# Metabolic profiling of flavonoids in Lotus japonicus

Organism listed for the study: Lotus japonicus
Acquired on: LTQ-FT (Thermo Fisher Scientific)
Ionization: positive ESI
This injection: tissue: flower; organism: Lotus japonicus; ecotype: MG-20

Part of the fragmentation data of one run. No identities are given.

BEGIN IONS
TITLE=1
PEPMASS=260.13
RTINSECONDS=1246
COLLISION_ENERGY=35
98.00 999
242.09 293
99.07 48
243.13 35
140.04 28
END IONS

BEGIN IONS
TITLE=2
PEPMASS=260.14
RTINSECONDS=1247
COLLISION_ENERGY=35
98.03 999
242.15 334
99.08 58
140.10 38
243.25 32
END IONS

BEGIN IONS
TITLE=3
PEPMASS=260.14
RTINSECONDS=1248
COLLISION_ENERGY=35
98.03 999
242.13 294
99.10 55
243.19 42
140.08 34
END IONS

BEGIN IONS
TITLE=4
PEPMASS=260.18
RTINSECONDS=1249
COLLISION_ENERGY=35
97.96 999
242.15 293
99.13 59
140.02 38
243.27 37
END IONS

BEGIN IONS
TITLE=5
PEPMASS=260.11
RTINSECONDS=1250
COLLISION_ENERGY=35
98.00 999
242.06 334
99.01 58
243.16 55
140.12 33
END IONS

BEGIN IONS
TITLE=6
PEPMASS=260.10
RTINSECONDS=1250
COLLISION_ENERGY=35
98.02 999
242.11 311
99.11 51
243.18 39
140.08 35
END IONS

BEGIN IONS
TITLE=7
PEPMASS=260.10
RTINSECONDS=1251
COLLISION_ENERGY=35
98.00 999
242.11 379
99.03 57
243.22 44
140.07 35
END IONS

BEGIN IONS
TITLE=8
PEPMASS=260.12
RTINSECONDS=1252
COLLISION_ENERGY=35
98.01 999
242.15 358
99.10 71
243.22 47
140.10 24
END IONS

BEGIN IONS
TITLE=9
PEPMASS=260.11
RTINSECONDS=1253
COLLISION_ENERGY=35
98.00 999
242.15 316
99.12 46
243.26 37
140.08 31
END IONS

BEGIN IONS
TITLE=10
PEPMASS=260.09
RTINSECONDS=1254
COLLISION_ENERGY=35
98.01 999
242.12 318
99.08 56
243.20 41
140.08 26
END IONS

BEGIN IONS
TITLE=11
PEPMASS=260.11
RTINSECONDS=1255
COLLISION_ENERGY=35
97.96 999
242.08 321
99.05 57
243.06 41
140.09 39
END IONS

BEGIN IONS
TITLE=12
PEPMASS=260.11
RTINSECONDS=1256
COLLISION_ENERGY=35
98.03 999
242.13 310
99.07 53
243.22 44
140.08 22
END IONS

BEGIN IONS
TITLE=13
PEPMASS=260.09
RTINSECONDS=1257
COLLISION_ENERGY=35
97.98 999
242.13 328
243.21 49
99.07 49
140.01 32
END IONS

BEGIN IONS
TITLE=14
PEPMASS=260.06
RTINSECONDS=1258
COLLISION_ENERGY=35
98.01 999
242.12 298
99.12 48
140.14 38
243.11 36
END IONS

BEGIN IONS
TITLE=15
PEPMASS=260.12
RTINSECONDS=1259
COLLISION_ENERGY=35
98.04 999
242.16 349
99.08 56
243.14 38
140.20 32
END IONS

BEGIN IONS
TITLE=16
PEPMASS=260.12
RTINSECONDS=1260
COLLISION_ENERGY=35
98.00 999
242.08 330
99.02 53
243.12 35
140.11 32
END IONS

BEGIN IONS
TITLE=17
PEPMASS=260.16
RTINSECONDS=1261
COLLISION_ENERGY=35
98.02 999
242.11 357
99.10 55
243.18 45
140.14 33
END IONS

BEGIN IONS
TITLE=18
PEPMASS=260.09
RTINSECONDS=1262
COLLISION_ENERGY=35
97.99 999
242.08 317
98.99 57
243.13 55
139.94 39
END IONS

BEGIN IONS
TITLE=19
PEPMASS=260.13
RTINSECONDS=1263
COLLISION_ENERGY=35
98.00 999
242.13 308
243.09 45
140.17 35
99.15 33
END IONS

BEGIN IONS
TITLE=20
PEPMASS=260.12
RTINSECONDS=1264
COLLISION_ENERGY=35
97.96 999
242.12 365
98.91 57
243.22 41
140.09 37
END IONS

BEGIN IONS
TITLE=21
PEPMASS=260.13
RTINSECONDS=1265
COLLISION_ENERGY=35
98.01 999
242.13 319
99.09 50
243.12 42
140.15 37
END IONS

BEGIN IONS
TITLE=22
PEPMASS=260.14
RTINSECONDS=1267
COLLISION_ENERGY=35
97.98 999
242.10 291
99.09 52
243.19 38
140.05 32
END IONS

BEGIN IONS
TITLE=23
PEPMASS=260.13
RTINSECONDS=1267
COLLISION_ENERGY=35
97.99 999
242.14 345
243.20 44
99.08 42
140.10 32
END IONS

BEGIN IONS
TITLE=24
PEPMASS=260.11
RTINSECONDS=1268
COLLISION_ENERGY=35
97.94 999
242.17 324
99.07 60
243.23 39
140.11 35
END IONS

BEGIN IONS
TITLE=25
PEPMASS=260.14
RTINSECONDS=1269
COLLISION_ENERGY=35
98.02 999
242.10 324
99.01 51
243.19 34
139.99 30
END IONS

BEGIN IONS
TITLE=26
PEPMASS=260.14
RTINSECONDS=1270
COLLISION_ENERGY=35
97.99 999
242.08 333
98.98 50
243.14 35
140.13 31
END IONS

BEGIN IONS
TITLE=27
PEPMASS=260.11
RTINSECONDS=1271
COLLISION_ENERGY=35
98.00 999
242.13 347
99.04 64
243.13 37
140.12 37
END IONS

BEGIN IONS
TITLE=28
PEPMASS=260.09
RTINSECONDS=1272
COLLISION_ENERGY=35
97.99 999
242.11 346
99.08 56
243.14 40
140.11 36
END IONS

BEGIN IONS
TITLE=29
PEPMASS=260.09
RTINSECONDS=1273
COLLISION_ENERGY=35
97.98 999
242.11 315
99.02 51
243.14 41
140.10 35
END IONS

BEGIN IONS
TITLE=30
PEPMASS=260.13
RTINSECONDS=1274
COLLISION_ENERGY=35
97.99 999
242.11 366
99.10 60
243.14 33
140.07 33
END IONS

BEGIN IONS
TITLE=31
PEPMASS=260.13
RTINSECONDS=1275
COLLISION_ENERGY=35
97.99 999
242.09 338
98.99 47
243.23 43
140.12 30
END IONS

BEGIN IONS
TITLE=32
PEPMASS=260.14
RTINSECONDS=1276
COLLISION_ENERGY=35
98.02 999
242.13 317
99.03 57
243.13 39
140.07 30
END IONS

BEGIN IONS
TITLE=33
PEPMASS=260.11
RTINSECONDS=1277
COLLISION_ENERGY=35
98.01 999
242.13 334
99.09 57
243.07 52
140.11 41
END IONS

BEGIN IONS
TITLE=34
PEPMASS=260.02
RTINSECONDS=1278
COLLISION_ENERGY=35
97.98 999
242.12 327
99.03 50
140.03 42
243.17 38
END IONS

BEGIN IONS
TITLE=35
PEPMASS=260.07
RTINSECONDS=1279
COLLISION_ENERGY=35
97.98 999
242.11 300
99.11 42
243.19 39
140.02 30
END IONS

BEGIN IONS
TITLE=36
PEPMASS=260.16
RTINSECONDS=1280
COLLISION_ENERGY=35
97.96 999
242.08 318
243.11 60
99.03 58
140.02 40
END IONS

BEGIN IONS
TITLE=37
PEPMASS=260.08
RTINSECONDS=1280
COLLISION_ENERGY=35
97.99 999
242.12 316
243.24 55
99.07 50
140.08 31
END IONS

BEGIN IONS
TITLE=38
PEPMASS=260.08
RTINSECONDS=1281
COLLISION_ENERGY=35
97.96 999
242.10 302
99.06 57
243.24 44
139.99 22
END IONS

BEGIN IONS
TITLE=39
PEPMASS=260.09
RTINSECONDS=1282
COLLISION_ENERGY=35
97.97 999
242.12 334
243.21 65
99.09 64
140.05 42
END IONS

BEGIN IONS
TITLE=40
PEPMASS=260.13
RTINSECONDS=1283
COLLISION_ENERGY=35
98.02 999
242.13 340
99.03 56
243.19 52
140.10 29
END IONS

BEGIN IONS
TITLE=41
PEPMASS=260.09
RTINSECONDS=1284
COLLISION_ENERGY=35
98.03 999
242.09 293
99.01 52
243.20 51
140.17 32
END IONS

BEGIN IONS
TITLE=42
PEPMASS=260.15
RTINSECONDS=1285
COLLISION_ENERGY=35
98.10 999
242.12 323
99.08 51
243.17 47
140.19 35
END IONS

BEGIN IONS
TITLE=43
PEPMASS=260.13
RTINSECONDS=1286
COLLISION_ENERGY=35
97.98 999
242.09 314
243.10 65
99.10 56
140.10 46
END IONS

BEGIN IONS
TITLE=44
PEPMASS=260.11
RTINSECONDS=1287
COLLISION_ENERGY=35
97.98 999
242.14 318
243.16 91
99.10 54
140.06 31
END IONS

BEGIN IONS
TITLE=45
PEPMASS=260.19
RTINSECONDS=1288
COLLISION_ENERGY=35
97.99 999
242.08 306
99.10 59
243.19 47
140.09 20
END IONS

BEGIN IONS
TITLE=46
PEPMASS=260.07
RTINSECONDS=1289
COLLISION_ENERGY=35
98.03 999
242.12 305
243.21 50
99.12 49
140.18 35
END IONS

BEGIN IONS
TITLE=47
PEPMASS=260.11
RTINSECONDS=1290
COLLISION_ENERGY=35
97.96 999
242.14 376
99.04 70
243.17 53
140.13 28
END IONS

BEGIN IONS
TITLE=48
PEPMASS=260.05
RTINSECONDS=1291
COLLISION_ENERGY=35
97.98 999
242.10 338
243.19 58
99.07 48
140.05 41
END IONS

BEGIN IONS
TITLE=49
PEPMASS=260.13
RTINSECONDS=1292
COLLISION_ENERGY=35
98.05 999
242.12 356
99.08 58
243.12 52
140.12 38
END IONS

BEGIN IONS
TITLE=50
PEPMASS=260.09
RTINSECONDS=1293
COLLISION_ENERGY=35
97.99 999
242.13 351
99.07 56
243.24 49
140.10 28
END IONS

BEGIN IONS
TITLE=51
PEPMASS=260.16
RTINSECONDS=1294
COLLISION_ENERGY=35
98.02 999
242.12 290
98.99 44
243.21 39
140.13 36
END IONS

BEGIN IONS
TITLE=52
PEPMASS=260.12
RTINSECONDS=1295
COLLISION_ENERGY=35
97.95 999
242.12 309
98.98 49
243.15 48
140.09 33
END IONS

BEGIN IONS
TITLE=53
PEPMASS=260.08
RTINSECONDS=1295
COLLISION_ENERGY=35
97.98 999
242.08 269
99.07 51
243.24 44
140.02 26
END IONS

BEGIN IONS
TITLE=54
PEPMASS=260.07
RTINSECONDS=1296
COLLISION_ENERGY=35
98.02 999
242.14 349
243.14 44
99.07 41
140.05 37
END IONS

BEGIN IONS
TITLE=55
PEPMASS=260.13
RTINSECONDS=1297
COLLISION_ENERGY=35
98.04 999
242.11 331
243.22 51
99.07 47
140.12 36
END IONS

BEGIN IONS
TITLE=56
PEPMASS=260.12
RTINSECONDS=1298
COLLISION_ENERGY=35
98.02 999
242.17 346
99.15 57
140.10 44
243.24 39
END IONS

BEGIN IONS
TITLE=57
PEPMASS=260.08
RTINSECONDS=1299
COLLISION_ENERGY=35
98.01 999
242.12 328
99.10 56
243.18 43
140.01 33
END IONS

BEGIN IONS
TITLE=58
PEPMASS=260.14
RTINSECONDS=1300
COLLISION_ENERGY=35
98.01 999
242.15 289
99.11 51
243.11 40
140.04 30
END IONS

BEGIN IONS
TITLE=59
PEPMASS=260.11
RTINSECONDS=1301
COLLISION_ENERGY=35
97.98 999
242.08 331
99.09 49
243.24 45
140.08 34
END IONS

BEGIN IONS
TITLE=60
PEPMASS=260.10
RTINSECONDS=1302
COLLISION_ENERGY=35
98.02 999
242.14 297
243.09 56
99.02 44
140.10 33
END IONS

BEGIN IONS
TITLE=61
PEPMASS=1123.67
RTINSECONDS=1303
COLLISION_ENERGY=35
1065.60 999
1066.62 593
1105.67 218
1067.63 167
1106.66 164
994.59 80
1037.65 40
995.61 38
863.47 38
1107.70 37
1095.59 30
1038.69 24
1096.78 23
1061.69 20
END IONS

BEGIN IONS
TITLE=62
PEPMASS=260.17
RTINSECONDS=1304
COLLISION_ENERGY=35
98.00 999
242.15 361
99.03 49
243.24 42
139.96 37
END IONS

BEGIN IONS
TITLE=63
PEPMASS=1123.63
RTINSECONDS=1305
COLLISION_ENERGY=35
1065.66 999
1066.65 641
1105.66 244
1106.62 170
1067.67 159
994.61 67
1107.62 50
995.63 48
1095.69 44
863.44 38
1096.72 22
1037.53 20
END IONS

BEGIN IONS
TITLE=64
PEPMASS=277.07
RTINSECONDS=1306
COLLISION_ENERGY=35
260.05 999
98.02 963
261.07 73
99.07 27
180.12 22
163.08 22
END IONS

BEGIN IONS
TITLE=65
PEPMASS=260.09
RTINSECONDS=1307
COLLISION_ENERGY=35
98.06 999
242.08 335
99.09 48
243.20 45
140.12 27
END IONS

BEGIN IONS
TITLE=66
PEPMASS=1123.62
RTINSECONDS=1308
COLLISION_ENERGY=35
1065.60 999
1066.60 638
1105.64 254
1067.73 222
1106.65 160
994.70 54
995.62 46
1095.90 38
1107.63 35
1037.67 27
898.60 27
863.53 23
1038.65 23
END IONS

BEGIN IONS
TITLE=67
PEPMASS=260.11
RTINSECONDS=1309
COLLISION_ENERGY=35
97.98 999
242.12 336
99.09 62
243.16 45
140.13 28
END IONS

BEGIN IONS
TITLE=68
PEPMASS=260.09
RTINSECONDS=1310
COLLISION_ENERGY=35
97.99 999
242.12 333
99.02 62
243.17 32
140.14 30
END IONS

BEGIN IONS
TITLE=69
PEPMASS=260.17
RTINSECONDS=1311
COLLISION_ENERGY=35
98.02 999
242.15 334
99.13 48
243.20 40
140.13 25
END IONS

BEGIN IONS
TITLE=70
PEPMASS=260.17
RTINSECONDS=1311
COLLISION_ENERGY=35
97.97 999
242.06 302
98.97 54
243.19 43
140.00 32
END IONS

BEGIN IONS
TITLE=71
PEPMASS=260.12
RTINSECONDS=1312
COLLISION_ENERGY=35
97.98 999
242.16 325
99.12 54
243.15 42
140.00 29
END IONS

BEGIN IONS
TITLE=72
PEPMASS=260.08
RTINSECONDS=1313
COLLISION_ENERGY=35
97.98 999
242.09 332
98.97 53
243.12 49
140.09 31
END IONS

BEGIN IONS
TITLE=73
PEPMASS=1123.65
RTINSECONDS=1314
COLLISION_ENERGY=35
1065.66 999
1066.67 634
1105.63 271
1067.64 194
1106.67 170
994.57 79
1107.76 54
995.64 51
1037.71 35
1095.69 32
1096.66 28
863.54 26
1038.73 24
END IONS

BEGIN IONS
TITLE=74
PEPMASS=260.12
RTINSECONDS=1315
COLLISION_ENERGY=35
98.00 999
242.12 330
99.07 53
243.15 52
140.13 32
END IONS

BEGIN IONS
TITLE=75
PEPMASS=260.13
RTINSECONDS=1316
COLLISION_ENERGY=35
97.97 999
242.05 361
99.05 46
243.18 39
140.07 29
END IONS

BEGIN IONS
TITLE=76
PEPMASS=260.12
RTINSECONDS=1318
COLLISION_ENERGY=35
98.07 999
242.10 342
98.99 51
243.16 49
140.11 31
END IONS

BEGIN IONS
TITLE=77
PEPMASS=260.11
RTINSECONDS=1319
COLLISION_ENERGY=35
97.97 999
242.09 354
99.11 55
243.08 42
140.06 33
END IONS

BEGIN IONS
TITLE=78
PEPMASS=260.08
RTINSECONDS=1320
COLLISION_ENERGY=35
98.02 999
242.17 347
99.09 57
140.05 34
243.26 32
END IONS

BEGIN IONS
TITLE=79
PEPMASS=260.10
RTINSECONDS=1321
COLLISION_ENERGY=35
97.96 999
242.12 358
243.24 51
99.12 43
140.02 35
END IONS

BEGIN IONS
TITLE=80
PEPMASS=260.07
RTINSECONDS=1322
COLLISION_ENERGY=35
97.99 999
242.11 323
99.12 45
243.13 43
140.07 33
END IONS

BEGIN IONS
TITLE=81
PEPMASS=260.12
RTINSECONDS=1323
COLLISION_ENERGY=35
97.95 999
242.14 377
99.09 42
140.12 31
243.18 27
END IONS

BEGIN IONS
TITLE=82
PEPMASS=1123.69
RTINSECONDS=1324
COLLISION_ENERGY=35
1065.68 999
1066.68 664
1105.70 246
1067.69 224
1106.75 154
994.65 93
1107.77 57
1037.58 44
995.69 39
1095.68 34
863.38 31
1038.63 25
1096.68 24
864.56 23
END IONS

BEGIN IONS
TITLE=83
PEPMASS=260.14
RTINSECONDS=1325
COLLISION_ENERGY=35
98.00 999
242.13 316
99.05 49
243.20 36
140.09 34
END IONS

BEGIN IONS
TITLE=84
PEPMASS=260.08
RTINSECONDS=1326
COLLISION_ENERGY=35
98.01 999
242.17 330
99.11 52
243.25 46
140.12 33
END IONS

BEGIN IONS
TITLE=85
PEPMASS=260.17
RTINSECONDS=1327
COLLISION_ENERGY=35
97.98 999
242.06 317
98.99 61
243.11 49
139.96 41
END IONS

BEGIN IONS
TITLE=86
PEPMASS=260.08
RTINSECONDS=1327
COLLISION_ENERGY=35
98.01 999
242.11 334
99.03 59
140.09 40
243.15 37
END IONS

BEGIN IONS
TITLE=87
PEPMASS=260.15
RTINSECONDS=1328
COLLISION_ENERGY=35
98.00 999
242.08 315
99.08 60
243.16 39
140.01 32
END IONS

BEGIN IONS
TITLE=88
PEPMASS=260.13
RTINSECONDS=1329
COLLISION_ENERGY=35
97.98 999
242.15 312
99.09 51
140.07 29
243.15 29
END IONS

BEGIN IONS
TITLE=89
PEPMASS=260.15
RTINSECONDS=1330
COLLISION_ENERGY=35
98.02 999
242.17 336
99.15 68
140.02 35
243.23 30
END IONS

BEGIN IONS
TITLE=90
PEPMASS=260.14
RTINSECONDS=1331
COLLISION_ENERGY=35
97.97 999
242.14 297
99.03 51
243.16 43
140.06 34
END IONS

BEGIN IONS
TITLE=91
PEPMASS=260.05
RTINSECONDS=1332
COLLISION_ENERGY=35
98.03 999
242.12 315
99.07 55
243.11 48
140.07 34
END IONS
